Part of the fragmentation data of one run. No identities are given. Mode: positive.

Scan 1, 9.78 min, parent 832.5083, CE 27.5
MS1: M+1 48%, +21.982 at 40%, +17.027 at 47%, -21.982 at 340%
86.0971 18
87.1005 2
96.9633 3
124.9378 6
142.9483 9
146.9820 27
147.9853 2
184.0737 76
229.9806 3
461.2048 33
465.2362 12
627.5269 3
648.5056 6
649.5087 23
745.4766 100
773.5023 3

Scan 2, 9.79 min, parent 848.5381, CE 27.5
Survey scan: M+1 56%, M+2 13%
71.0737 3
81.0707 3
83.0862 3
86.0971 35
95.0862 4
97.1017 2
109.1016 2
123.1173 2
146.9820 100
162.9560 4
164.9541 2
184.0739 6
207.0397 5
439.2230 3
542.4924 2
545.4535 2
564.2034 6
575.5046 31
597.4866 76
721.4791 28
761.4503 8
780.5530 21

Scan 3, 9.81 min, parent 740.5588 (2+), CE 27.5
125.0002 2
146.9820 2
184.0737 100
185.0770 8
186.0778 3
542.4919 3

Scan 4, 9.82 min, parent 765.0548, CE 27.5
57.0708 2
67.0551 2
81.0706 2
86.0972 20
95.0861 3
125.0002 3
146.9821 17
184.0738 100
185.0772 3
210.0701 3
542.4920 15
543.4955 2
621.4865 11
623.5042 2
666.4844 7

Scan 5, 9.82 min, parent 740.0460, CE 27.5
86.0971 7
125.0002 2
184.0737 100
185.0772 12

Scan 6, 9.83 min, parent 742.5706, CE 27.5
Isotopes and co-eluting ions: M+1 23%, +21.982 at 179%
86.0971 12
146.9820 2
162.9560 10
184.0738 100
185.0772 9
186.0781 5

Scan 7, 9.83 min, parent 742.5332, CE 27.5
86.0971 11
146.9820 2
162.9560 10
184.0738 100
185.0772 9
186.0780 4

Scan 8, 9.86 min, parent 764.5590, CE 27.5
86.0971 10
146.9820 5
184.0737 100
210.0700 2
542.4917 4
621.4862 3
623.5049 2

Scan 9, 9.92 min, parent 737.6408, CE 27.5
86.0971 6
184.0737 100

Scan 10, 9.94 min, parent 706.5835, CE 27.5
86.0971 5
184.0737 100
185.0770 4
186.0778 3

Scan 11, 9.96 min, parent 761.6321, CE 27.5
86.0971 9
87.1004 2
125.0002 2
184.0737 100
185.0771 35
186.0780 26
187.0813 3
578.5673 5

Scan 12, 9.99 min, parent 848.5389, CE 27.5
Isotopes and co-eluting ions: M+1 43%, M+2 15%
71.0737 3
81.0706 3
86.0971 36
95.0861 3
109.1016 2
146.9820 100
207.0396 5
465.2384 4
575.5045 26
597.4865 85
721.4789 31
780.5523 20

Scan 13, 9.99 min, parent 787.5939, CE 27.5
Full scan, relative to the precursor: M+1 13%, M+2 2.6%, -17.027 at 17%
86.0971 7
184.0737 100
185.0771 33
186.0780 22
187.0813 3

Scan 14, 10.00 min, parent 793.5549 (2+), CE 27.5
146.9821 90
184.0737 100
185.0771 18
186.0780 7
542.4920 60
575.5047 14
576.5071 4
597.4865 47
598.4897 13
601.5200 13
621.4866 7
622.4904 8
623.5016 47
624.5051 7
666.4843 66
721.4789 23
722.4818 5
725.5579 25
747.4943 20
780.5525 17
781.5557 5
806.5679 13

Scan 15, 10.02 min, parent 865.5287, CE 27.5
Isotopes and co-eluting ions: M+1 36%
71.0737 3
81.0706 2
86.0971 38
95.0862 3
96.9628 3
109.1018 2
146.9821 100
162.9561 6
207.0397 5
465.2387 5
575.5046 29
597.4866 99
598.4893 3
624.5045 4
721.4792 40
738.4555 2
748.4965 2
780.5529 26

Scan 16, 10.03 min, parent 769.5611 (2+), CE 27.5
125.0003 3
146.9821 13
184.0738 100
185.0771 7
575.5046 4
586.4981 5
597.4865 13
721.4790 6
780.5526 5

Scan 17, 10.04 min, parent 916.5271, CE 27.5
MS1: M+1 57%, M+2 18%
71.0737 3
81.0706 2
86.0971 38
95.0862 3
96.9641 4
109.1017 3
146.9820 100
164.9929 2
207.0395 6
465.2386 4
575.5046 31
597.4865 100
598.4894 2
721.4790 41
780.5526 31

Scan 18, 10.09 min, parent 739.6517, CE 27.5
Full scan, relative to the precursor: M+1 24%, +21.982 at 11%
86.0971 7
146.9821 2
184.0738 100
185.0772 12
556.5077 5

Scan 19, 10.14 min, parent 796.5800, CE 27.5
86.0971 24
162.9560 35
184.0737 100
575.5043 2
737.4518 3

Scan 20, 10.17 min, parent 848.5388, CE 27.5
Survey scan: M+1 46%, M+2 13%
71.0738 2
81.0706 2
86.0971 34
95.0861 2
146.9820 100
207.0397 5
465.2383 4
575.5046 28
597.4866 88
721.4791 33
780.5528 21

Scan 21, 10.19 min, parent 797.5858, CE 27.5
86.0971 12
162.9560 12
184.0738 100
185.0772 12

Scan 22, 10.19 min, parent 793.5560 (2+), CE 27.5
125.0002 3
146.9820 13
184.0737 100
185.0771 14
542.4920 11
575.5045 2
597.4865 7
623.5019 7
666.4844 11
721.4795 3
725.5579 4
747.4935 3
780.5516 2
806.5668 2

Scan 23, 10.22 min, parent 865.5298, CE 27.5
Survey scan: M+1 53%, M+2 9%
71.0738 3
81.0707 4
86.0972 31
95.0861 3
109.1018 3
146.9821 100
162.9561 4
207.0396 5
465.2395 3
523.5284 2
575.5045 20
597.4866 71
624.5059 5
721.4794 33
780.5536 18

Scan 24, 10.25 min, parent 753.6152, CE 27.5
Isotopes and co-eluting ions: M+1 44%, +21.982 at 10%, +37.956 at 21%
86.0971 5
184.0737 100

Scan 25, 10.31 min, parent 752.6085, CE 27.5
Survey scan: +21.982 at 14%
86.0971 6
184.0737 100

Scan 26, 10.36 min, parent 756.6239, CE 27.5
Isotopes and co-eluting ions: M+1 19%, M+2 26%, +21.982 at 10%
86.0971 6
184.0738 100
185.0772 28
186.0780 19
187.0813 3

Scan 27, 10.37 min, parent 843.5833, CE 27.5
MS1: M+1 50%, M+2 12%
86.0971 31
146.9821 100
184.0738 3
207.0398 5
474.2980 4
570.5485 31
592.5306 69
716.5229 35
775.5964 24

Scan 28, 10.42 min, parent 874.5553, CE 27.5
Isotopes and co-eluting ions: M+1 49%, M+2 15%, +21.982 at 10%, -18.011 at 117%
71.0738 3
81.0706 4
83.0862 2
86.0971 37
95.0862 4
96.9631 6
109.1016 2
146.9820 100
184.0738 3
207.0399 5
593.5345 3
601.5202 21
606.4921 5
623.5020 77
679.4667 3
730.4872 8
747.4943 24
789.5585 2
806.5676 16

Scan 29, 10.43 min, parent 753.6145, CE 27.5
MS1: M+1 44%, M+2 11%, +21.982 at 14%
86.0971 5
184.0737 100

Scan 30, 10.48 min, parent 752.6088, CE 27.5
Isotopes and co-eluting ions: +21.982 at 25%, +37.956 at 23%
86.0971 5
184.0737 100

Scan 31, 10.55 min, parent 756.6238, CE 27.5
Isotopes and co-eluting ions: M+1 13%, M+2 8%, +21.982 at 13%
86.0971 7
184.0737 100
185.0771 24
186.0779 18
187.0813 2

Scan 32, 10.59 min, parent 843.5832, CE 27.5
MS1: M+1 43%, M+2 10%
71.0737 2
83.0862 3
86.0971 32
95.0861 3
146.9820 100
184.0736 3
207.0396 4
474.2977 4
570.5485 32
592.5304 65
660.5403 2
716.5229 33
775.5964 22
784.5338 2

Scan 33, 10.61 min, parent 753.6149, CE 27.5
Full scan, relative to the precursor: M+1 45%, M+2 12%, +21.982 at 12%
86.0971 5
184.0737 100

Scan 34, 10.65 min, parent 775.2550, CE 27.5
73.0475 3
81.0706 3
86.0971 32
91.0580 8
95.0861 3
109.1017 2
133.1049 3
146.9821 100
184.0738 7
207.0397 6
285.0102 4
286.0100 2
299.0622 5
300.0627 2
355.0705 7
356.0710 6
359.0289 6
360.0295 4
474.2982 4
570.5485 25
592.5305 43
716.5228 9

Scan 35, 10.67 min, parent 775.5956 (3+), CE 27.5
184.0737 7
285.0101 3
299.0622 4
300.0628 2
355.0705 11
356.0710 9
359.0288 5
360.0292 4
415.1281 3
416.1289 2
474.2981 5
570.5483 36
592.5303 100
716.5226 54
775.5961 41

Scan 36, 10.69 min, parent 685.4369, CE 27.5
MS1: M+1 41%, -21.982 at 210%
685.3146 1
685.3388 1
685.4371 100
685.5599 1

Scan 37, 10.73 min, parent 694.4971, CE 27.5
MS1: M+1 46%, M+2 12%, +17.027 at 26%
55.0295 6
57.0707 2
184.0739 8
185.0773 2
439.2043 16
495.2672 100
551.3300 72
555.3248 10
607.3925 32
611.3873 10
663.4550 7
667.4506 6

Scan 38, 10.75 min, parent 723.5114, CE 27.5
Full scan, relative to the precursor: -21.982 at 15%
59.0613 29
60.0566 47
60.0817 100
61.0850 7
96.9627 11
120.9666 8
164.0088 7
184.0738 16
185.0774 4
186.0780 4
440.2073 4
495.2667 18
496.2706 36
540.4764 6
551.3302 13
552.3333 33
556.3284 4
608.3955 16
611.3858 3
612.3911 5
664.4589 5
668.4519 4

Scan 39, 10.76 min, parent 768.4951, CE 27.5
86.0971 6
125.0002 2
184.0736 100

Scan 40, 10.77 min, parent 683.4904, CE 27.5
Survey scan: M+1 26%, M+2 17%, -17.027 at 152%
57.0707 5
96.9621 7
96.9656 6
440.2073 8
441.2108 15
442.2126 11
495.2671 5
496.2703 34
497.2733 100
498.2763 93
552.3333 8
553.3367 59
554.3392 78
556.3272 5
557.3305 12
558.3333 11
609.3987 15
610.4022 53
613.3951 10
614.3972 14
666.4626 8
670.4598 8

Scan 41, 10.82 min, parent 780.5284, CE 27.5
86.0971 14
104.1075 3
118.0867 5
118.1231 2
146.9821 15
162.9560 3
184.0737 100
575.5043 3
597.4865 7

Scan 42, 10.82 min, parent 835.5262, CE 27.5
86.0971 7
125.0002 3
173.0788 10
184.0738 100
185.0772 12
463.2205 2
464.2242 2
748.4957 13

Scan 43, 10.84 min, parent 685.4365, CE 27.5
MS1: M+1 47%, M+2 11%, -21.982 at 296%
685.3144 1
685.4373 100
685.5345 1
685.5598 1

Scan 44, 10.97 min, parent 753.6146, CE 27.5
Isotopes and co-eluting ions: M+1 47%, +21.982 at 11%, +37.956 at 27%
86.0971 5
184.0737 100

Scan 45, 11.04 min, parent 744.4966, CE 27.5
86.0970 6
184.0736 100

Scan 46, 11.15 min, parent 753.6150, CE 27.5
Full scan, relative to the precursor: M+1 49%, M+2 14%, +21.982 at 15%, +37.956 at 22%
86.0971 5
184.0736 100

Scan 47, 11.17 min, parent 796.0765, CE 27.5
86.0971 16
146.9821 29
184.0737 100
185.0771 8
577.5206 2
599.5025 4
600.5046 2
625.5185 4
626.5210 2

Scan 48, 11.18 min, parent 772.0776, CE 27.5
86.0971 9
146.9820 5
184.0737 100
185.0771 11

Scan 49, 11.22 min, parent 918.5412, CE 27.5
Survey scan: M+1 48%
71.0737 3
71.0863 2
86.0971 33
95.0861 3
96.9646 4
109.1015 2
146.9820 100
207.0397 5
467.2538 3
577.5201 26
599.5020 66
649.5189 3
650.5211 15
723.4943 33
774.5125 5
782.5068 4
782.5687 26
833.5858 2

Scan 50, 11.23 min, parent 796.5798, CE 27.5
86.0971 8
146.9820 7
184.0737 100
185.0771 2

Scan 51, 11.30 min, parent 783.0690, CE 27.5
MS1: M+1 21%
57.0708 3
69.0706 2
71.0737 3
71.0863 3
81.0706 3
83.0862 3
85.1018 2
86.0971 32
95.0861 5
97.1018 2
109.1017 3
146.9820 100
184.0737 18
207.0396 4
467.2544 3
577.5203 17
578.5235 4
599.5020 27
600.5053 8
723.4943 5

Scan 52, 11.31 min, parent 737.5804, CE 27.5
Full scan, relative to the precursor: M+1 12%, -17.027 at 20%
86.0971 6
87.1005 2
184.0737 100
185.0771 35
186.0780 28
187.0814 4

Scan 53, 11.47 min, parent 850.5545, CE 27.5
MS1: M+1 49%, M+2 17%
71.0737 3
71.0863 2
81.0706 4
83.0862 2
85.1019 2
86.0971 32
95.0862 5
96.9640 4
97.1018 2
109.1016 3
146.9821 100
184.0739 2
207.0398 6
265.2529 3
467.2542 4
551.5055 2
577.5204 34
599.5023 75
723.4945 32
782.5060 5
782.5685 21

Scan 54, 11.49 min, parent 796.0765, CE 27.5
57.0708 2
81.0706 2
83.0863 2
86.0971 21
95.0862 3
96.9639 2
125.0002 2
146.9821 40
184.0738 100
185.0771 10
207.0397 3
577.5203 3
599.5022 6
600.5050 2
603.5361 3
625.5181 7
626.5209 3
749.5095 2

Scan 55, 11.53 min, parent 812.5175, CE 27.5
86.0971 6
125.0001 2
167.9800 6
184.0737 100
185.0771 12
185.9907 3
186.0780 4
349.2120 3
463.2228 4
528.2473 4
812.5188 19

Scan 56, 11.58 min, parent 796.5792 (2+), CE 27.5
125.0002 3
146.9820 36
184.0737 100
185.0771 4
523.4734 2
591.5354 10
599.5017 3
600.5051 3
613.5174 25
625.5164 3
626.5205 3
655.5576 4
737.5101 10
796.5840 6

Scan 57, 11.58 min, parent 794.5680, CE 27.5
81.0706 2
86.0971 8
95.0861 3
104.1076 2
146.9820 4
184.0737 100
653.5519 7

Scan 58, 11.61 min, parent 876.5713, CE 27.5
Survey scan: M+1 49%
71.0738 3
81.0706 3
86.0971 36
95.0862 4
109.1017 2
146.9821 100
207.0397 5
465.2387 4
603.5359 28
625.5178 86
749.5104 34
808.5841 19

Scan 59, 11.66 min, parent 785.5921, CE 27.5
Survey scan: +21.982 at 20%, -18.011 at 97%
65.9170 2
86.0971 7
125.0002 2
146.9821 4
184.0737 100
185.0772 13

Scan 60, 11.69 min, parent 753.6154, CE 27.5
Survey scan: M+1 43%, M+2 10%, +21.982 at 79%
86.0971 7
184.0737 100
389.3058 3
390.3088 4
570.5228 6

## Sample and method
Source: Homo sapiens
Instrument: Thermo Q Exactive Orbitrap
Study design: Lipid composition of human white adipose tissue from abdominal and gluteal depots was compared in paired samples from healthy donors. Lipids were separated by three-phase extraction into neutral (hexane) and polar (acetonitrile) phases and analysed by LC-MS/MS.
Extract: acetonitrile phase (polar lipids)
Material: adipose tissue
Clinical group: healthy
Sample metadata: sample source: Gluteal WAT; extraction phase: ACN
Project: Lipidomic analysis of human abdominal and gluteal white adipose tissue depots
